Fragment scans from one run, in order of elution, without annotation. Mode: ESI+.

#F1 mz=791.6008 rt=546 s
421.2896 (13), 395.3004 (3), 394.2981 (22), 393.2950 (100), 184.0712 (6)

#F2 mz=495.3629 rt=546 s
495.3686 (100), 383.3260 (7), 338.2507 (7), 237.2255 (8), 219.0741 (7), 183.0986 (15), 180.1485 (7), 165.1317 (13), 163.1115 (9), 151.1086 (11), 149.1339 (12), 149.0935 (7), 147.1125 (13), 145.0931 (10), 136.0787 (8), 133.0815 (7), 123.0775 (9), 121.1105 (7), 109.0973 (8), 105.0639 (9), 97.0990 (9), 95.0447 (8)

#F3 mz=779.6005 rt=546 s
777.5381 (4), 423.2974 (6), 422.2924 (23), 421.2895 (100), 394.2933 (5), 393.2979 (21), 382.2950 (4), 381.2976 (19), 184.0720 (6)

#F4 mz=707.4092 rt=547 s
705.4941 (5), 705.4534 (5), 705.3826 (9), 649.3133 (3), 393.2986 (9), 366.1370 (3), 365.1325 (25), 339.1049 (3), 338.1081 (16), 337.1032 (100), 317.0002 (7), 284.2913 (3)

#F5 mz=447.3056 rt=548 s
447.3058 (100), 445.3341 (7), 445.2738 (8), 445.2242 (12), 413.3351 (8), 343.1611 (8), 341.3125 (7), 337.2701 (12), 315.3042 (7), 315.2267 (7), 259.0355 (7), 199.1419 (7), 157.1053 (8), 147.1079 (19), 145.0844 (21), 133.1022 (13), 124.0797 (8), 109.0938 (11), 107.0840 (9), 105.0727 (7), 95.0808 (23), 95.0446 (9)

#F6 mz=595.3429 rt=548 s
595.3438 (100), 593.4158 (2), 593.3257 (2), 541.2920 (2), 540.2842 (4), 539.2778 (14), 537.2627 (1), 521.2753 (2), 483.2395 (1), 483.2158 (1), 466.2115 (2), 465.2070 (6), 409.1380 (1), 279.2283 (2), 259.0327 (2), 258.0332 (3), 257.0234 (4), 223.1241 (1), 199.1365 (1), 111.1105 (1), 109.0987 (1), 95.0804 (1)

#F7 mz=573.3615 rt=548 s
571.4579 (4), 571.3858 (7), 337.2348 (4), 313.0857 (5), 273.0245 (4), 261.0225 (3), 258.0276 (16), 257.0259 (100), 243.0125 (9), 240.0196 (10), 239.0159 (20), 227.0889 (7), 212.0206 (6), 211.0185 (26), 197.0064 (6), 189.1165 (4), 183.0278 (13), 171.0258 (45), 169.0150 (5), 167.0298 (10), 165.0157 (14), 137.1252 (5)

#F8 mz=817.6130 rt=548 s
449.3174 (6), 448.3078 (19), 447.3053 (87), 395.2980 (5), 394.2983 (27), 393.2947 (100)

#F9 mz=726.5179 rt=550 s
724.4030 (15), 723.3943 (29), 679.4542 (22), 621.4225 (25), 563.3666 (15), 505.3348 (23), 447.2934 (32), 425.3096 (27), 389.2452 (34), 367.2704 (15), 365.1349 (42), 349.2497 (16), 302.2057 (21), 291.2130 (40), 273.1822 (39), 255.1498 (17), 233.1714 (100), 175.1299 (91), 157.1180 (40), 117.0870 (67), 115.0707 (19), 108.0810 (17)

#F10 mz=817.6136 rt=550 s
815.7068 (5), 815.5637 (5), 815.5232 (5), 813.5802 (7), 507.3633 (5), 505.3473 (7), 477.3315 (6), 475.3277 (6), 473.2891 (6), 450.3256 (5), 449.3127 (7), 448.3066 (13), 447.3044 (83), 419.3145 (5), 407.3034 (5), 394.3016 (37), 393.2943 (100), 391.3142 (6), 365.1280 (7), 337.0991 (17), 293.2839 (5), 184.0707 (16)

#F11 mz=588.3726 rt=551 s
586.4918 (11), 393.2979 (6), 321.2319 (6), 313.7002 (7), 311.0727 (7), 293.2136 (8), 283.0847 (13), 265.0681 (25), 257.0265 (84), 256.0129 (14), 255.0111 (91), 239.0172 (20), 238.0020 (7), 237.0003 (68), 227.0124 (14), 224.0196 (7), 223.0181 (7), 211.0194 (22), 209.0029 (100), 190.9941 (10), 165.0119 (9), 85.0963 (7)

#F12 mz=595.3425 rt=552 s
595.3431 (100), 593.4272 (10), 593.3243 (93), 592.4174 (14), 539.2867 (9), 537.2691 (21), 493.2796 (8), 491.2578 (8), 433.3225 (8), 427.3549 (7), 317.2372 (8), 301.1758 (10), 279.2283 (18), 263.2323 (7), 199.1328 (29), 197.0849 (7), 195.1390 (10), 187.1461 (8), 151.1443 (8), 135.0758 (9), 125.0942 (8), 109.0963 (8)

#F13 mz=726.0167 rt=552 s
723.5062 (50), 723.3989 (42), 679.4583 (26), 621.4141 (29), 563.3787 (25), 505.3314 (32), 465.3433 (27), 447.2957 (35), 407.2991 (27), 389.2536 (30), 365.1347 (37), 349.2523 (36), 337.0999 (34), 291.2132 (36), 273.1824 (32), 244.1640 (26), 233.1708 (65), 215.1440 (26), 175.1303 (75), 157.1163 (44), 117.0882 (100), 115.0699 (34)

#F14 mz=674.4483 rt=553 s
672.4850 (34), 671.4857 (60), 671.4288 (9), 509.2831 (9), 436.2025 (18), 435.2000 (33), 408.2056 (11), 407.2058 (22), 380.1402 (13), 379.1367 (74), 365.1389 (24), 351.1365 (14), 334.1362 (10), 333.1339 (15), 324.0824 (15), 323.0733 (100), 306.0655 (11), 305.0621 (75), 295.0734 (14), 279.1177 (14), 278.0692 (9), 277.0717 (20)

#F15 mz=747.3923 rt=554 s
747.3895 (30), 745.5297 (24), 744.4960 (5), 743.4995 (4), 506.3426 (4), 463.1884 (8), 446.1838 (20), 445.1820 (100), 438.3336 (5), 435.1893 (5), 417.1850 (10), 381.0760 (6), 365.1306 (19), 353.0365 (5), 337.1023 (17), 313.2670 (4), 269.1406 (4), 252.1255 (5), 251.1198 (7), 239.1528 (8), 184.0706 (7), 111.0786 (4)

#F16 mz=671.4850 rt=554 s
671.4842 (100), 669.4702 (22), 668.5111 (11), 509.2760 (9), 453.2139 (19), 435.1989 (37), 407.2012 (10), 380.1380 (12), 379.1329 (33), 365.1453 (12), 339.0634 (11), 333.1264 (27), 325.1943 (10), 323.0750 (64), 305.0613 (66), 279.1199 (21), 277.0723 (30), 259.0545 (10), 251.1253 (18), 249.0724 (8), 205.0792 (8), 143.1014 (15)

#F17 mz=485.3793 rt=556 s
485.3754 (100), 483.3488 (6), 482.3807 (6), 467.3464 (6), 341.2639 (8), 313.2662 (6), 299.2391 (6), 269.1914 (7), 257.2271 (6), 247.2016 (6), 201.1486 (6), 185.0807 (8), 175.0682 (6), 158.0702 (6), 153.0740 (6), 151.1447 (13), 147.0810 (9), 145.1031 (9), 139.1133 (6), 119.0816 (6), 107.0830 (7), 85.0968 (6)

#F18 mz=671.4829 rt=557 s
671.4780 (100), 669.4587 (15), 668.5065 (11), 668.4288 (5), 463.3207 (6), 435.1971 (11), 393.2595 (7), 379.1316 (11), 376.2029 (5), 365.1224 (5), 321.2814 (8), 321.1663 (8), 305.0612 (5), 301.1340 (5), 295.0818 (6), 277.0471 (5), 275.1625 (5), 275.0518 (5), 228.1237 (5), 209.1111 (6), 195.0956 (5), 107.0672 (4)

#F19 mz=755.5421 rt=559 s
753.5564 (28), 752.5374 (29), 722.5474 (32), 563.3760 (26), 560.4978 (47), 505.3325 (25), 447.2914 (31), 407.2973 (23), 389.2522 (31), 365.1342 (26), 349.2519 (24), 337.1035 (39), 291.2151 (38), 273.1821 (50), 243.2073 (23), 233.1718 (100), 215.1428 (25), 186.1204 (39), 175.1292 (66), 137.1063 (26), 133.0828 (30), 117.0859 (65)

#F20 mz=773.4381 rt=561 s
461.3269 (7), 460.3248 (39), 459.3211 (100), 383.0199 (4), 365.1337 (4), 338.1072 (6), 337.1035 (24), 184.0698 (7)

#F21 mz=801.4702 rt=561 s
799.5883 (11), 799.5168 (4), 477.3311 (4), 461.3257 (9), 460.3253 (45), 459.3224 (100), 366.1369 (12), 365.1342 (59), 337.1009 (4), 184.0691 (13)

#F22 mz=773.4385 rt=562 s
461.3311 (5), 460.3234 (31), 459.3216 (100), 383.0233 (5), 365.1297 (6), 338.1059 (5), 337.1025 (24), 184.0715 (10)

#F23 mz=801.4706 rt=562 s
799.6606 (3), 799.5814 (10), 798.5212 (5), 783.5837 (3), 477.3374 (4), 461.3298 (7), 460.3252 (28), 459.3236 (100), 366.1410 (16), 365.1339 (58), 185.0741 (4), 184.0713 (21)

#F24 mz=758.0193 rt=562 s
758.0181 (100), 755.5576 (30), 755.0413 (15), 722.5757 (10), 679.4645 (14), 621.4141 (19), 563.3742 (24), 560.5027 (18), 459.3190 (18), 447.2906 (21), 390.2538 (9), 389.2497 (24), 331.2152 (13), 273.1830 (11), 244.1668 (13), 233.1727 (13), 215.1438 (13), 186.1209 (24), 184.0700 (55), 175.1291 (12), 157.1152 (12), 117.0855 (13)

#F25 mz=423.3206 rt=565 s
423.3219 (99), 421.3213 (10), 365.1336 (8), 295.2419 (8), 285.1866 (9), 248.2408 (10), 180.9876 (100), 173.1244 (8), 168.1031 (9), 164.1145 (9), 162.9750 (35), 161.1279 (8), 159.1122 (11), 152.9919 (35), 151.1107 (10), 147.1130 (10), 137.1287 (9), 137.0911 (9), 121.0958 (19), 119.0870 (11), 111.1137 (11), 81.0632 (11)

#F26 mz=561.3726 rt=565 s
561.3727 (100), 559.4070 (13), 508.4169 (5), 503.3170 (5), 472.3940 (5), 325.2096 (5), 290.8566 (5), 267.1556 (6), 263.1983 (6), 249.1859 (6), 249.1034 (26), 233.1147 (7), 227.1265 (9), 201.1596 (6), 198.1307 (7), 181.1035 (5), 169.1263 (7), 161.1252 (5), 151.1408 (5), 151.1159 (4), 123.1091 (4), 111.1143 (6)

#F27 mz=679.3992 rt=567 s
679.4030 (60), 677.4863 (15), 676.5272 (7), 676.4737 (6), 676.3824 (6), 676.3390 (5), 675.4741 (5), 623.3431 (11), 621.3228 (5), 507.3652 (5), 423.1284 (5), 366.1391 (40), 365.2211 (7), 365.1345 (100), 337.1014 (50), 321.0655 (9), 291.1939 (6), 279.0352 (5), 243.1072 (5), 189.1226 (5), 175.0959 (5), 165.0658 (5)

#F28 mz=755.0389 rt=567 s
679.4504 (30), 621.4119 (45), 564.3845 (25), 563.3722 (26), 447.2887 (63), 445.2744 (30), 407.2979 (32), 337.1036 (25), 291.2155 (67), 273.1850 (49), 244.1635 (24), 243.1525 (30), 233.1695 (78), 215.1582 (25), 186.1236 (37), 184.0707 (36), 175.1284 (97), 173.1132 (22), 157.1183 (50), 117.0870 (100), 115.0712 (63), 87.0420 (23)

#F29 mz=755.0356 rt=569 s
753.0635 (26), 752.5780 (23), 679.4609 (23), 563.3828 (22), 505.3311 (33), 445.2755 (31), 407.2977 (42), 387.2343 (46), 367.2683 (22), 291.2166 (20), 273.1752 (25), 244.1607 (23), 233.1694 (100), 215.1505 (20), 186.1188 (21), 184.0657 (23), 177.1143 (28), 175.1245 (47), 157.1176 (50), 156.0951 (21), 117.0882 (35), 115.0704 (64)

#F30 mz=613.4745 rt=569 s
613.4681 (100), 611.4351 (18), 610.5021 (11), 595.4588 (11), 425.3412 (17), 423.3553 (15), 337.2351 (14), 320.2206 (11), 317.1622 (15), 311.2901 (28), 301.1801 (11), 281.1848 (10), 279.2276 (21), 277.2181 (12), 263.2297 (11), 257.1912 (12), 195.1321 (10), 161.0885 (10), 151.0729 (14), 145.0984 (18), 97.1050 (10), 95.0728 (9)

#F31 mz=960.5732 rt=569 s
960.5663 (100), 842.4284 (6), 763.3789 (5), 637.2040 (5), 615.4914 (11), 538.3865 (6), 533.3726 (7), 525.3723 (9), 521.1890 (7), 514.1912 (6), 459.3184 (6), 421.3423 (7), 394.2744 (8), 387.2483 (21), 365.1351 (5), 336.2572 (27), 327.1988 (6), 325.2806 (7), 287.1957 (8), 281.7489 (6), 259.2031 (7), 244.2072 (5)

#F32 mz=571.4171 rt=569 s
571.4200 (100), 569.4377 (21), 569.3738 (6), 568.4207 (7), 539.4516 (5), 363.2829 (5), 337.1068 (5), 313.3029 (6), 304.2233 (5), 282.2469 (5), 279.2257 (6), 219.2073 (7), 217.1013 (12), 215.1857 (5), 187.1288 (5), 182.1225 (6), 169.0972 (5), 159.1133 (7), 141.0880 (5), 129.0860 (6), 125.0830 (5), 109.0965 (5)

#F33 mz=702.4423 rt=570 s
702.4518 (4), 700.5094 (3), 699.5165 (4), 699.4885 (3), 509.2825 (3), 481.1997 (9), 425.1391 (10), 370.0847 (4), 369.0796 (26), 351.0699 (6), 314.0244 (10), 313.0157 (82), 297.0070 (4), 296.0108 (11), 295.0074 (100), 276.9915 (5), 268.0128 (3), 267.0129 (8), 249.0001 (14), 224.0217 (3), 223.0194 (23), 177.0147 (5)

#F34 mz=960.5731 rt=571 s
960.5735 (100), 958.6838 (8), 958.5878 (18), 957.6784 (13), 956.6779 (10), 927.0337 (8), 723.3994 (9), 681.3259 (8), 667.2689 (8), 549.3619 (8), 547.3533 (8), 535.3904 (9), 531.3546 (9), 521.3706 (18), 521.2072 (9), 477.2672 (9), 459.3229 (10), 427.2876 (9), 277.2212 (8), 177.1121 (10), 175.1437 (10), 93.0690 (12)

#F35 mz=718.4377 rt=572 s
715.5077 (14), 715.4444 (11), 469.2062 (12), 424.1983 (10), 423.2018 (41), 405.2955 (12), 397.2220 (10), 367.1390 (28), 367.0603 (12), 339.0686 (15), 337.1029 (100), 323.1473 (11), 311.0725 (25), 311.0048 (16), 295.0745 (11), 283.0038 (17), 267.0893 (13), 264.9919 (20), 239.0874 (11), 237.0009 (24), 227.1245 (10), 218.9875 (10)

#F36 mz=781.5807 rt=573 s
779.5315 (21), 779.4451 (31), 778.4031 (18), 679.4561 (15), 563.3754 (23), 500.3736 (26), 447.2930 (21), 423.3079 (16), 407.3049 (15), 389.2501 (13), 367.3169 (14), 367.2705 (20), 366.1414 (15), 291.2091 (34), 233.1724 (100), 215.1577 (21), 186.1195 (33), 184.0675 (21), 175.1285 (82), 157.1210 (24), 117.0854 (46), 115.0715 (13)

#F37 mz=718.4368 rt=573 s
715.5096 (26), 531.3643 (43), 525.2677 (46), 437.2187 (30), 424.2019 (24), 423.1970 (63), 395.1264 (25), 367.1353 (52), 339.0703 (35), 338.1109 (23), 337.1002 (100), 329.0079 (23), 323.1492 (34), 321.0588 (28), 311.0730 (43), 311.0022 (48), 283.0057 (27), 264.9955 (53), 239.0878 (37), 239.0132 (25), 236.9959 (35), 227.1255 (48)

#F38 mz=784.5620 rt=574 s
784.5699 (42), 782.5683 (61), 781.5546 (17), 679.4595 (27), 621.4215 (23), 563.3722 (25), 505.3288 (19), 447.2941 (26), 407.2939 (15), 389.2499 (17), 331.2426 (16), 309.2183 (15), 291.2141 (26), 273.1812 (13), 244.1623 (17), 233.1723 (100), 215.1466 (22), 186.1215 (32), 184.0711 (43), 175.1287 (91), 157.1191 (24), 117.0869 (44)

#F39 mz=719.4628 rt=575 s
719.4733 (100), 717.5307 (51), 717.4801 (30), 716.5146 (14), 667.3431 (26), 526.2772 (13), 525.2630 (36), 368.1508 (16), 367.1366 (48), 339.0681 (18), 337.1054 (29), 329.0060 (18), 323.1553 (16), 311.0709 (21), 301.0154 (33), 283.2592 (29), 283.0056 (47), 264.9956 (31), 239.0119 (17), 237.0008 (21), 211.0210 (14), 117.0850 (14)

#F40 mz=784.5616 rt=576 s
784.5624 (43), 782.5706 (33), 622.4189 (21), 621.4160 (21), 563.3721 (44), 505.3362 (35), 465.3434 (23), 447.2905 (36), 407.2953 (19), 331.2303 (19), 291.2143 (51), 273.1865 (27), 244.1636 (23), 233.1718 (76), 215.1427 (46), 186.1213 (80), 184.0718 (20), 176.1366 (20), 175.1301 (100), 157.1193 (45), 117.0860 (79), 115.0734 (25)

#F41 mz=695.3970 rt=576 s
695.3961 (100), 693.4622 (12), 693.3845 (14), 692.5141 (6), 691.4991 (3), 640.3290 (4), 639.3508 (3), 622.3221 (4), 621.3174 (6), 595.3431 (3), 593.4054 (3), 593.3366 (9), 521.2665 (5), 493.2763 (4), 419.2032 (5), 411.2640 (4), 389.1048 (2), 379.3607 (3), 365.1320 (3), 261.1088 (3), 225.1801 (2), 113.0573 (3)

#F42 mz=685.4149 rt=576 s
683.5119 (11), 683.4645 (17), 682.4785 (8), 397.2266 (11), 379.1323 (15), 371.2395 (9), 371.0919 (12), 370.0803 (9), 315.0293 (54), 313.0199 (60), 297.0217 (68), 296.0092 (18), 295.0056 (100), 277.0711 (9), 267.0125 (54), 261.1105 (25), 249.0009 (44), 239.0258 (8), 225.0382 (13), 223.0220 (30), 221.0006 (14), 205.0069 (10)

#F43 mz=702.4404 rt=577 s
427.1539 (5), 425.1434 (12), 379.1372 (5), 371.0946 (11), 369.0800 (20), 323.0756 (9), 316.0370 (5), 315.0323 (47), 314.0208 (9), 313.0168 (64), 298.0247 (8), 297.0218 (52), 296.0097 (11), 295.0064 (100), 276.9932 (5), 269.0249 (5), 267.0104 (31), 251.0170 (10), 249.0001 (31), 225.0370 (8), 223.0212 (22), 221.0066 (6)

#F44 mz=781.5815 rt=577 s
781.5861 (17), 779.4568 (16), 679.4551 (17), 674.5099 (16), 621.4156 (20), 505.3331 (21), 447.2926 (28), 407.2958 (27), 389.2490 (22), 367.2656 (17), 349.2530 (30), 291.2155 (39), 273.1894 (21), 262.1925 (17), 244.1642 (41), 233.1717 (60), 215.1404 (30), 186.1223 (23), 175.1290 (100), 157.1199 (30), 117.0873 (49), 115.0708 (24)

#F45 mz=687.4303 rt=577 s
685.5056 (21), 685.4733 (12), 371.0981 (10), 357.0800 (13), 315.0344 (42), 313.0170 (16), 301.0171 (20), 299.0293 (10), 297.0217 (100), 295.0070 (19), 283.0052 (15), 267.0848 (11), 267.0110 (14), 261.1072 (14), 255.0123 (9), 251.0142 (10), 249.0000 (11), 229.0308 (29), 227.0193 (9), 225.0371 (20), 223.0189 (13), 211.0202 (22)

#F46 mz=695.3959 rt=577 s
695.3968 (100), 693.5679 (2), 693.4452 (8), 693.3840 (4), 639.3375 (6), 622.3362 (4), 621.3167 (5), 596.3550 (2), 595.3382 (2), 593.3281 (8), 565.2598 (3), 521.2654 (4), 494.2768 (2), 493.2692 (3), 465.2087 (2), 419.1944 (4), 401.2281 (2), 383.2313 (2), 293.1333 (2), 267.2042 (2), 267.1575 (2), 125.0918 (2)

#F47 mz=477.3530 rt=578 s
477.3520 (100), 475.3324 (19), 461.2974 (12), 409.2768 (11), 381.3575 (7), 379.3369 (8), 360.2610 (8), 311.2939 (11), 262.1533 (9), 259.2138 (12), 221.1130 (12), 209.1144 (10), 201.1652 (9), 196.2125 (12), 190.1658 (10), 189.0909 (9), 186.9877 (9), 161.1295 (7), 147.0202 (9), 135.1134 (10), 107.0825 (7), 95.0806 (9)

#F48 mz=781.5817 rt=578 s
781.5817 (33), 779.4588 (30), 621.4131 (25), 523.3807 (16), 505.3255 (19), 447.2921 (26), 407.2950 (26), 389.2543 (24), 367.2664 (17), 349.2583 (26), 302.2043 (19), 291.2130 (48), 273.1837 (27), 251.1819 (16), 244.1637 (30), 233.1726 (100), 215.1429 (18), 186.1204 (40), 175.1300 (88), 157.1183 (45), 117.0872 (40), 115.0708 (34)

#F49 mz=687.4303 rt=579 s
685.5200 (10), 389.2329 (8), 371.0891 (13), 323.1482 (7), 316.0364 (12), 315.0326 (62), 313.0229 (7), 301.0143 (28), 298.0245 (15), 297.0207 (100), 295.0095 (16), 269.0258 (8), 267.0129 (6), 255.0105 (11), 251.0140 (11), 248.9998 (9), 229.0304 (15), 227.1283 (7), 227.0137 (7), 225.0382 (29), 223.0219 (11), 211.0208 (13)

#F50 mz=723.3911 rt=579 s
723.3922 (100), 721.5132 (2), 721.4140 (17), 720.4123 (1), 689.5372 (1), 669.3313 (1), 668.3342 (5), 667.3300 (16), 666.3445 (1), 612.2654 (1), 611.2700 (5), 424.2052 (2), 423.1982 (1), 369.1436 (1), 337.1039 (3), 312.0029 (1), 283.2621 (3), 279.2278 (1), 261.2141 (2), 233.1727 (1), 199.1651 (1), 117.0865 (1)

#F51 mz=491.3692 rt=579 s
491.3684 (15), 489.3595 (4), 489.3062 (10), 477.3901 (4), 377.3121 (4), 362.2125 (5), 361.1935 (3), 345.2298 (5), 236.1336 (29), 235.1266 (100), 223.1382 (4), 186.1306 (4), 179.1405 (5), 161.1009 (4), 149.1152 (3), 149.0773 (4), 143.1037 (19), 141.0822 (4), 137.0883 (4), 123.1119 (5), 95.0872 (4), 83.0410 (3)

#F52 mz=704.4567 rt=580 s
651.3351 (12), 427.1600 (11), 425.1399 (6), 379.1364 (6), 371.0955 (25), 369.0811 (11), 365.1326 (11), 337.1020 (11), 323.0710 (10), 316.0331 (12), 315.0318 (95), 314.0216 (6), 313.0148 (33), 298.0251 (11), 297.0223 (100), 295.0060 (31), 267.0119 (15), 251.0169 (10), 248.9998 (24), 225.0375 (15), 223.0208 (10), 207.0295 (6)

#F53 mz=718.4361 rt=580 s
715.4855 (8), 525.2667 (18), 498.2737 (10), 497.2697 (30), 424.2012 (24), 423.1988 (100), 397.2191 (12), 367.1370 (25), 349.1317 (11), 339.0688 (13), 337.1017 (9), 324.1473 (12), 323.1465 (37), 311.0727 (17), 311.0047 (13), 295.1491 (25), 293.0629 (15), 283.2614 (10), 267.0840 (15), 264.9960 (10), 255.0106 (9), 239.0890 (24)

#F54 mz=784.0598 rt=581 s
784.0713 (5), 780.4578 (3), 563.3698 (4), 505.3338 (3), 447.2890 (4), 414.2681 (15), 413.2628 (51), 395.3014 (5), 394.2999 (26), 393.2951 (100), 337.1041 (3), 291.2166 (4), 233.1722 (9), 175.1282 (9), 157.1178 (5), 117.0861 (7)

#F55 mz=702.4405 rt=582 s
699.4666 (13), 509.2722 (10), 427.1629 (18), 425.1472 (19), 394.2958 (10), 393.2984 (35), 371.0927 (12), 369.0806 (11), 323.0763 (14), 315.0313 (78), 313.0164 (29), 305.0609 (8), 298.0226 (8), 297.0200 (100), 295.0074 (42), 269.0290 (9), 268.0164 (8), 267.0117 (16), 255.0069 (11), 249.0008 (22), 223.0231 (8), 211.0211 (8)

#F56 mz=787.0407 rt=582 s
787.0381 (8), 785.5368 (6), 784.5630 (6), 447.2936 (5), 415.2674 (4), 414.2662 (21), 413.2625 (43), 395.3020 (10), 394.2984 (46), 393.2944 (100), 244.1634 (7), 233.1689 (4), 215.1437 (5), 184.0682 (6), 175.1294 (4), 117.0883 (4)

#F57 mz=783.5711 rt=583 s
783.5706 (12), 781.5880 (8), 781.5166 (8), 781.4566 (8), 780.4570 (23), 779.4598 (9), 737.5053 (7), 679.4537 (11), 621.4100 (11), 505.3297 (8), 447.2879 (13), 414.2676 (12), 413.2662 (94), 394.3019 (26), 393.2959 (100), 387.2328 (8), 337.1031 (9), 233.1750 (12), 231.1614 (7), 184.0702 (19), 175.1288 (9), 117.0879 (7)

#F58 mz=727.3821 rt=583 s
725.5829 (5), 725.3987 (14), 724.3921 (23), 723.3876 (18), 668.3337 (7), 413.2675 (6), 339.1098 (4), 338.1073 (16), 337.1028 (100)

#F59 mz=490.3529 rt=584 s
308.2637 (12), 307.2609 (71), 235.1317 (9), 234.1160 (10), 233.1117 (64), 165.1645 (4), 150.0579 (10), 149.0561 (100), 143.1031 (6), 105.0306 (15), 95.0794 (8), 91.0491 (4)

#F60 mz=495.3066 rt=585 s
495.3069 (100), 493.4287 (3), 493.3603 (4), 476.3860 (3), 461.4004 (3), 441.2011 (3), 351.2646 (4), 331.2135 (3), 234.1042 (3), 201.1465 (5), 183.0279 (3), 175.1040 (3), 162.0970 (3), 159.1115 (3), 143.1024 (11), 122.0712 (4), 121.0945 (3), 105.0641 (3), 105.0309 (3), 100.0412 (3), 91.0526 (3), 83.0792 (4)

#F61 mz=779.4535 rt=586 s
779.4538 (100), 777.5660 (4), 777.5170 (6), 777.4355 (14), 775.5808 (3), 775.5260 (5), 737.5043 (3), 723.4036 (2), 721.3704 (2), 705.3836 (5), 649.3010 (2), 583.3942 (3), 506.3326 (3), 445.2787 (3), 365.1351 (4), 349.0552 (3), 337.1006 (3), 295.2260 (3), 243.2147 (2), 233.1733 (7), 184.0697 (4), 175.1312 (5)

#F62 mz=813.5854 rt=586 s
811.5957 (45), 811.5521 (32), 795.5422 (18), 737.4993 (21), 679.4598 (25), 621.4178 (18), 563.3790 (26), 505.3318 (29), 496.3116 (28), 495.3093 (22), 447.2812 (23), 407.2969 (24), 389.2455 (25), 349.2585 (20), 291.2140 (34), 233.1715 (99), 215.1408 (31), 186.1201 (44), 184.0700 (60), 175.1294 (100), 157.1159 (28), 117.0874 (74)

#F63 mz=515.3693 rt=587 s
515.3674 (5), 513.4087 (4), 262.1542 (6), 261.1437 (100), 259.1152 (3), 233.1123 (26), 217.1209 (3), 209.1090 (3), 163.1074 (11), 161.1328 (3), 155.1032 (4), 135.1162 (4), 131.0863 (4), 109.0595 (5)

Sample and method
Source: Homo sapiens
MS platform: maXis
Study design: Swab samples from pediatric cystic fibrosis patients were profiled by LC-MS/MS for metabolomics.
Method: maXis LC-MS/MS
Clinical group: pediatric cystic fibrosis
Project: Pediatric CF samples
